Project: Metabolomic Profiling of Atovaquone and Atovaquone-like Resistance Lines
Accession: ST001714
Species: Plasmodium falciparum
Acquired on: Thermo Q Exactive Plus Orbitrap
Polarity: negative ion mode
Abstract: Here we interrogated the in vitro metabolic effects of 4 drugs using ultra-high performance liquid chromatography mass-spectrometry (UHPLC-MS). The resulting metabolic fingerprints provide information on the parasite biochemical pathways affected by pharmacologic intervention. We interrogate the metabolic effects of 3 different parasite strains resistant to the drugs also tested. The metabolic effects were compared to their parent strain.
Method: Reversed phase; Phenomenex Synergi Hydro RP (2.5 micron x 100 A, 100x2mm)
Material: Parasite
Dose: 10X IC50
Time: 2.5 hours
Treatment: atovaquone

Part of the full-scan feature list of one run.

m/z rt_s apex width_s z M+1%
313.018 764 1.7e5 4 1 12
189.077 765 1.7e5 10 - -
188.093 766 1.0e5 10 - -
349.027 766 1.4e5 9 - -
293.114 766 1.1e5 5 - -
376.136 767 4.3e5 7 1 14
175.061 767 1.6e5 10 - -
244.939 767 1.3e5 4 - -
332.110 768 1.1e5 8 1 15
649.091 768 1.7e5 12 1 26
635.121 768 1.0e5 10 1 24
634.130 769 2.9e5 11 - -
844.360 769 2.2e5 10 1 44
306.568 769 1.7e5 8 2 19
324.042 769 1.3e5 11 2 26
928.212 769 1.1e5 8 1 63
417.199 771 4.3e5 7 1 18
630.118 771 1.2e5 9 2 49
316.115 771 3.3e5 7 - -
200.056 771 2.7e5 7 - -
246.062 771 1.8e5 7 - -
175.025 772 2.4e5 8 1 10
316.060 772 1.7e5 10 - -
128.035 773 9.4e4 16 - -
391.136 774 1.4e5 5 1 21
158.082 774 2.7e5 13 1 7
230.067 774 1.3e5 6 - -
281.112 775 1.8e5 8 1 11
358.055 775 1.5e5 7 - -
468.247 776 1.6e5 8 1 24
189.041 777 2.4e5 8 - -
228.051 777 1.9e5 6 - -
141.056 777 1.8e5 3 - -
160.935 777 3.8e5 37 - -
290.197 777 1.4e5 28 1 17
127.040 777 9.8e4 25 - -
159.939 777 9.7e4 35 - -
489.130 777 9.6e4 9 1 24
204.942 778 9.2e4 29 - -
154.087 779 4.8e5 16 1 9
296.184 779 3.4e5 18 - -
286.239 779 2.4e5 9 - -
408.109 779 2.1e5 7 1 15
147.030 779 2.1e5 9 - -
360.049 779 1.7e5 7 - -
203.093 779 1.1e5 28 - -
153.016 779 9.1e4 32 - -
171.066 780 4.3e5 12 1 9
316.152 780 1.9e5 7 1 15
232.119 780 1.8e5 31 1 12
265.083 781 6.1e5 6 1 15
117.019 781 1.3e5 30 - -
373.173 782 2.3e5 7 1 16
130.051 782 2.0e5 11 - -
163.025 782 9.6e4 9 - -
364.082 782 4.1e5 6 1 11
273.066 782 1.4e5 27 - -
473.135 783 2.2e5 7 1 21
376.044 783 1.3e5 7 - -
470.226 783 1.0e5 6 - -
240.124 783 1.0e5 13 - -
170.052 784 1.7e5 29 - -
387.323 784 1.5e5 14 - -
129.092 785 2.3e5 11 1 8
168.067 785 2.1e5 31 - -
310.200 785 1.5e5 13 1 19
290.214 785 1.3e5 13 1 15
251.051 786 2.9e5 26 1 12
244.155 786 2.8e5 21 1 12
185.043 786 2.6e5 30 - -
165.056 786 1.1e5 8 - -
223.020 787 5.0e5 27 1 7
127.001 787 4.8e5 29 - -
299.006 787 3.4e5 27 - -
197.080 787 3.0e5 25 - -
202.988 787 2.3e5 29 - -
194.095 787 1.9e5 28 - -
327.038 787 1.8e5 25 1 12
304.177 787 1.6e5 23 - -
155.033 787 1.6e5 28 - -
280.132 787 1.5e5 18 1 14
305.023 787 1.0e5 25 - -
401.339 787 9.9e4 13 1 23
568.139 787 9.6e4 5 - -
128.018 788 3.5e5 7 - -
413.205 788 9.2e4 6 - -
266.213 788 1.2e5 13 1 18
242.213 790 3.2e5 14 1 16
181.098 790 9.8e4 19 - -
274.166 790 5.0e5 42 - -
141.056 790 4.3e5 13 1 8
417.163 790 4.1e5 8 1 17
204.124 790 1.7e5 58 - -
270.171 790 1.1e5 13 - -
149.009 790 8.9e4 8 - -
155.035 791 9.7e4 9 - -
139.040 793 4.3e5 7 1 7
201.041 793 2.7e5 7 - -
175.098 793 2.0e5 22 - -
252.997 793 2.0e5 4 - -
272.993 793 1.7e5 6 - -
157.051 793 1.4e5 26 - -
427.129 793 1.1e5 7 - -
273.073 793 1.1e5 6 - -
250.122 793 1.0e5 24 - -
296.999 794 4.7e5 9 1 7
219.124 794 3.0e5 48 - -
386.016 794 2.0e5 7 - -
228.052 794 1.7e5 7 - -
219.087 794 9.5e4 19 - -
643.117 794 1.1e5 6 - -
199.007 795 2.1e5 6 - -
186.077 796 1.8e5 7 - -
215.056 796 1.1e5 10 - -
516.231 797 1.2e5 7 - -
368.154 797 9.6e4 19 - -
429.021 798 2.8e5 7 1 10
213.075 798 2.0e5 8 - -
272.223 798 1.5e5 13 - -
246.017 800 3.5e5 11 1 8
435.119 800 2.9e5 6 1 14
248.078 800 2.7e5 7 1 10
142.051 800 1.5e5 8 - -
271.119 801 4.0e5 6 1 18
138.971 801 3.4e5 8 - -
248.023 801 3.1e5 7 1 12
273.002 801 1.7e5 6 - -
231.179 801 1.3e5 19 - -
587.030 803 6.3e5 6 1 19
206.968 803 4.3e5 8 - -
189.077 803 3.1e5 8 1 9
461.011 803 1.3e5 5 - -
112.040 803 1.2e5 8 - -
370.055 803 1.2e5 7 - -
254.103 803 9.2e4 6 - -
274.981 803 5.8e5 5 1 6
905.045 803 1.6e5 5 1 26
388.029 803 9.4e4 4 - -
297.918 804 3.5e5 8 - -
210.982 804 3.3e5 6 - -
129.056 804 2.8e5 11 - -
751.042 804 2.6e5 5 1 21
282.953 804 2.5e5 5 - -
161.009 804 1.7e5 7 - -
232.984 804 1.4e5 5 - -
211.981 804 1.3e5 5 - -
209.986 804 8.8e4 6 - -
202.036 805 6.4e5 6 1 7
212.978 805 5.2e5 6 - -
360.971 805 4.8e5 8 - -
524.982 805 3.6e5 5 1 12
177.040 805 1.9e5 8 - -
678.985 805 1.7e5 5 1 19
285.911 805 1.1e5 5 - -
199.001 805 1.0e5 5 - -
182.997 805 9.0e4 7 - -
437.168 805 6.4e5 7 1 21
302.533 805 1.0e5 6 - -
418.039 806 1.7e5 4 - -
628.057 806 1.7e5 7 - -
390.116 806 1.0e5 8 - -
308.978 806 5.2e5 9 1 7
168.981 806 1.1e5 7 - -
423.152 806 9.4e4 7 - -
333.111 807 1.4e5 7 1 21
928.061 807 9.8e4 5 - -
214.036 808 2.4e5 5 - -
204.904 808 1.0e5 15 - -
380.016 808 1.8e5 7 - -
620.019 808 1.5e5 7 - -
169.050 808 1.1e5 8 - -
764.051 809 2.9e5 9 1 27
160.893 809 1.5e5 17 - -
198.077 809 1.4e5 8 - -
175.025 809 1.2e5 7 - -
176.909 809 1.1e5 15 - -
619.996 809 9.3e4 7 - -
354.984 809 9.0e4 5 - -
162.893 809 2.2e5 15 - -
259.057 809 2.1e5 5 - -
159.894 809 1.3e5 17 - -
302.045 809 1.2e5 8 - -
367.019 809 1.2e5 6 - -
125.061 809 1.2e5 9 - -
164.889 809 1.2e5 18 - -
194.997 809 9.2e4 5 - -
164.895 809 8.6e4 17 - -
198.992 810 3.0e5 7 - -
241.012 810 1.3e5 7 - -
156.895 810 1.3e5 15 - -
484.063 810 1.1e5 5 - -
188.093 810 1.0e5 16 - -
397.995 810 8.7e4 5 - -
129.092 810 5.2e5 8 1 6
203.056 810 3.0e5 17 1 10
630.275 810 2.7e5 7 1 31
289.068 811 4.2e5 7 1 11
250.973 811 3.5e5 8 - -
454.231 811 3.2e5 7 1 24
320.052 812 5.2e5 6 1 11
416.060 812 1.7e5 5 1 16
597.147 812 1.4e5 5 1 30
545.139 812 9.2e4 5 - -
228.051 812 4.7e5 7 1 9
173.009 812 2.8e5 8 - -
224.129 812 8.8e4 9 - -
169.087 813 1.9e5 8 - -
268.044 813 1.0e5 6 - -
415.318 813 9.0e4 10 - -
588.075 813 5.5e5 7 1 15
219.562 814 5.7e5 4 2 20
197.043 814 1.3e5 7 - -
136.077 815 3.5e5 16 1 9
418.006 815 1.1e5 6 - -
345.987 815 8.7e4 8 - -
463.999 816 8.7e4 5 - -
396.037 816 5.2e5 5 1 10
165.019 816 2.3e5 7 - -
566.124 816 9.9e4 7 - -
344.029 817 5.9e5 5 1 10
202.109 817 4.2e5 11 1 11
414.045 817 3.3e5 4 1 13
266.958 817 2.2e5 4 - -
337.104 817 1.6e5 6 - -
840.037 817 1.3e5 6 - -
282.953 818 2.8e5 7 - -
401.051 818 1.2e5 7 - -
539.985 818 2.8e5 6 1 12
500.963 818 2.1e5 5 - -
266.900 818 2.1e5 9 1 14
120.994 818 1.6e5 7 - -
256.971 818 9.5e4 6 - -
436.956 819 4.0e5 6 1 6
196.885 819 3.4e5 7 - -
348.185 819 2.2e5 7 1 18
334.958 819 1.9e5 6 - -
195.927 819 1.5e5 5 - -
142.963 819 1.4e5 6 - -
145.014 819 1.3e5 8 - -
229.002 819 9.0e4 9 - -
139.971 819 8.7e4 7 - -
176.917 819 8.7e4 5 - -
402.046 819 5.4e5 5 1 12
140.967 819 3.7e5 7 - -
314.877 819 2.3e5 5 - -
176.926 819 2.1e5 6 - -
415.067 819 1.7e5 5 - -
292.895 819 1.7e5 5 - -
196.932 819 1.4e5 5 - -
332.190 819 1.0e5 10 - -
218.905 819 9.8e4 7 - -
178.963 820 5.9e5 9 - -
381.072 820 3.4e5 7 1 13
317.099 820 2.7e5 8 - -
254.949 820 2.5e5 8 - -
259.839 820 2.1e5 6 - -
273.073 820 2.0e5 9 1 10
336.859 820 9.7e4 8 - -
153.056 821 8.9e4 54 - -
141.056 822 4.1e5 11 1 8
284.223 822 1.3e5 11 - -
157.087 822 5.2e5 14 1 10
200.986 822 1.3e5 7 - -
200.945 822 1.2e5 13 - -
208.062 823 3.9e5 7 1 13
215.093 823 1.6e5 11 - -
334.072 823 1.0e5 7 - -
299.234 824 4.3e5 33 1 17
558.065 824 3.9e5 7 1 16
411.083 824 9.1e4 5 - -
199.098 824 2.1e5 7 - -
255.085 824 1.2e5 11 - -
387.036 824 9.9e4 4 - -
138.056 825 1.4e5 8 - -
279.106 825 9.8e4 11 - -
289.068 826 4.4e5 7 1 11
296.184 826 4.3e5 8 1 16
156.067 826 3.1e5 7 - -
276.199 826 3.0e5 11 - -
163.040 826 1.5e5 7 - -
168.981 826 1.5e5 8 - -
174.113 827 1.6e5 27 - -
153.016 827 1.0e5 51 - -
372.171 827 8.8e4 8 - -
373.307 827 2.5e5 14 1 23
251.051 828 1.4e5 8 - -
223.020 828 3.8e5 9 - -
237.074 828 2.8e5 7 - -
363.120 828 1.9e5 5 1 17
290.197 829 1.6e5 20 - -
213.075 830 1.5e5 18 - -
211.098 830 1.3e5 7 - -
189.094 830 2.6e5 32 - -
274.057 830 1.3e5 8 - -
285.073 830 9.1e4 6 - -
196.976 831 3.7e5 6 - -
298.970 831 3.3e5 8 - -
374.956 831 1.9e5 6 - -
401.051 831 1.9e5 5 - -
145.069 831 8.7e4 6 - -
523.990 831 5.3e5 7 - -
138.985 831 2.9e5 6 - -
304.213 831 2.2e5 9 1 17
313.163 831 1.5e5 9 1 18
554.984 831 1.4e5 5 - -
726.000 831 1.0e5 6 - -
427.020 832 2.6e5 8 - -
115.076 832 1.1e5 10 - -
190.093 832 1.0e5 8 - -
376.914 832 9.3e4 5 - -
191.090 833 4.1e5 9 - -
291.181 833 3.5e5 7 1 16
508.025 833 2.4e5 9 - -
273.109 833 1.5e5 6 - -
161.045 833 1.4e5 8 - -
875.034 833 1.3e5 8 1 31
248.023 834 4.1e5 6 1 9
242.960 835 1.5e5 6 - -
355.261 835 5.7e5 11 1 20
260.150 835 3.3e5 26 1 14
401.016 835 2.5e5 6 1 9
444.069 835 1.2e5 7 - -
378.098 837 4.1e5 6 1 14
200.129 837 2.3e5 17 - -
415.355 838 4.5e5 11 1 22
199.061 838 1.2e5 10 - -
391.310 839 1.4e5 11 1 21
377.136 840 3.1e5 7 1 19
664.118 840 2.8e5 7 1 27
205.072 840 2.1e5 8 - -
157.051 840 1.7e5 10 - -
182.989 840 3.8e5 27 - -
199.098 841 1.2e5 16 - -
127.001 841 4.0e5 31 - -
185.043 841 1.8e5 30 - -
144.045 841 1.5e5 6 - -
316.249 841 1.3e5 13 - -
327.027 841 1.1e5 7 - -
199.109 841 9.9e4 12 - -
188.982 842 3.1e5 7 - -
233.103 842 1.5e5 19 - -
327.038 843 1.1e5 27 - -
158.082 844 5.3e5 11 - -
305.081 844 1.7e5 7 1 17
272.114 845 5.4e5 8 1 13
228.124 845 4.4e5 8 1 11
211.098 845 2.3e5 10 1 12
197.080 845 1.1e5 29 - -
410.028 846 6.0e5 7 1 10
251.051 846 2.1e5 27 1 9
272.223 846 1.7e5 10 1 15
215.177 846 3.7e5 13 1 13
368.154 846 1.1e5 17 - -
155.033 846 9.9e4 29 - -
268.119 847 5.5e5 7 1 16
319.097 847 1.3e5 7 - -
170.052 847 1.1e5 32 - -
224.056 848 2.3e5 6 1 13
223.020 849 5.2e5 30 - -
212.166 849 2.3e5 10 1 15
368.242 849 2.3e5 8 1 24
200.093 849 1.1e5 11 - -
392.264 849 9.1e4 8 - -
299.006 849 2.9e5 30 - -
202.988 849 1.8e5 33 - -
198.077 849 1.6e5 8 - -
322.216 849 1.2e5 7 - -
348.257 849 9.8e4 10 - -
179.083 849 9.2e4 12 - -
391.209 850 1.8e5 9 1 19
329.281 850 1.7e5 16 1 23
362.617 850 1.6e5 7 2 30
726.242 850 1.1e5 7 1 34
211.059 850 9.9e4 8 - -
261.096 850 9.9e4 7 - -
237.075 851 2.8e5 8 - -
259.166 853 1.8e5 11 - -
305.024 853 1.2e5 27 - -
226.145 854 5.2e5 18 1 13
170.119 854 3.9e5 29 1 12
185.082 854 3.5e5 58 - -
457.603 854 1.4e5 7 2 36
443.184 854 8.9e4 8 - -
462.067 855 4.5e5 7 1 14
251.112 855 1.5e5 11 - -
217.072 856 2.7e5 8 1 11
232.155 856 4.2e5 26 1 12
327.027 856 2.9e5 5 - -
188.093 856 1.3e5 10 - -
445.033 857 1.3e5 7 - -
224.057 858 4.3e5 7 1 11
187.061 858 2.2e5 15 - -
342.044 859 6.4e5 7 1 12
718.306 860 2.8e5 8 1 36
136.077 862 4.2e5 12 1 10
138.020 862 1.8e5 9 - -
300.182 862 1.4e5 11 1 18
169.062 862 1.4e5 6 - -
203.033 862 1.3e5 5 - -
286.166 862 1.1e5 26 - -
